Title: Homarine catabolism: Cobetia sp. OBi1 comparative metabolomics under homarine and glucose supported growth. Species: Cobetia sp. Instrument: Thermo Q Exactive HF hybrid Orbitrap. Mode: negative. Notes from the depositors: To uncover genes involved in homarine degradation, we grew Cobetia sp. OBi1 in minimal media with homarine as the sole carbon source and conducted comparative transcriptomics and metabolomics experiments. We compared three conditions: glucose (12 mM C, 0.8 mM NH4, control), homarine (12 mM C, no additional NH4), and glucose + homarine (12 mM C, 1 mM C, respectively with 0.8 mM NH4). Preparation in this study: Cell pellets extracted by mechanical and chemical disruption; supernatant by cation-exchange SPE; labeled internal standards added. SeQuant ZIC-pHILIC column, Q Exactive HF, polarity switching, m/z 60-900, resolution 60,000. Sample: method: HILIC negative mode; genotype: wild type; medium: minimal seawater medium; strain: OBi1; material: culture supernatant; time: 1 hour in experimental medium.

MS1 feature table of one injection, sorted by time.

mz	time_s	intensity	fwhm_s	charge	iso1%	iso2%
262.908	1290	1.2e5	13	-	-	-
204.089	1290	1.1e5	23	-	-	-
196.062	1290	1.1e5	13	-	-	-
230.105	1290	1.0e5	7	-	-	-
115.029	1290	9.6e4	15	-	-	-
149.035	1290	9.5e4	25	-	-	-
176.057	1290	9.4e4	14	-	-	-
99.008	1290	9.2e4	19	-	-	-
243.100	1290	8.7e4	21	-	-	-
176.082	1290	8.6e4	13	-	-	-
155.035	1290	8.1e4	10	-	-	-
218.068	1290	8.0e4	10	-	-	-
229.084	1290	6.7e4	20	-	-	-
108.019	1291	4.6e5	22	-	-	-
119.024	1291	2.6e5	10	-	-	-
184.062	1291	1.6e5	12	-	-	-
154.061	1291	1.1e5	65	-	-	-
200.057	1291	1.1e5	42	-	-	-
159.030	1291	1.0e5	21	-	-	-
158.035	1291	9.4e4	18	-	-	-
132.019	1291	9.0e4	43	-	-	-
225.089	1291	9.0e4	29	-	-	-
172.051	1291	8.1e4	26	-	-	-
230.068	1291	6.6e4	7	-	-	-
215.094	1291	6.2e4	7	-	-	-
190.062	1292	8.1e4	24	-	-	-
238.949	1293	8.3e4	24	-	-	-
311.169	1293	7.2e4	22	-	-	-
117.020	1294	1.1e5	10	-	-	-
162.078	1294	8.7e4	27	-	-	-
168.041	1294	8.6e4	22	-	-	-
115.050	1294	8.6e4	23	-	-	-
97.003	1294	8.2e4	11	-	-	-
164.065	1294	7.2e4	22	-	-	-
137.054	1294	7.1e4	24	-	-	-
174.078	1296	8.7e4	28	-	-	-
165.041	1296	6.6e4	47	-	-	-
92.032	1297	8.5e4	7	-	-	-
185.010	1297	7.9e4	45	-	-	-
61.036	1298	8.7e4	12	-	-	-
238.095	1300	8.4e4	7	-	-	-
143.071	1300	8.2e4	40	-	-	-
255.100	1301	8.6e4	36	-	-	-
99.008	1301	8.0e4	24	-	-	-
256.237	1301	8.8e4	7	-	-	-
135.035	1301	6.4e4	20	-	-	-
114.019	1302	2.6e5	20	-	-	-
113.035	1302	2.5e5	20	-	-	-
61.017	1303	1.1e5	12	-	-	-
160.062	1304	1.3e5	34	-	-	-
93.045	1305	6.0e4	13	-	-	-
146.024	1306	7.2e4	26	-	-	-
103.039	1307	6.5e4	13	-	-	-
229.084	1308	6.6e4	9	-	-	-
94.040	1308	6.1e4	6	-	-	-
203.057	1309	6.8e4	19	-	-	-
127.014	1309	6.2e4	14	-	-	-
217.073	1310	8.2e4	51	-	-	-
188.939	1311	7.7e4	23	-	-	-
88.003	1312	1.7e5	11	-	-	-
212.132	1312	1.0e5	11	-	-	-
61.036	1312	7.6e4	7	-	-	-
114.019	1313	2.3e5	12	-	-	-
199.062	1313	1.0e5	84	-	-	-
158.035	1313	6.2e4	7	-	-	-
112.985	1314	6.4e4	13	-	-	-
227.117	1315	1.0e5	15	-	-	-
124.051	1317	3.3e5	9	-	-	-
123.055	1317	3.0e5	9	-	-	-
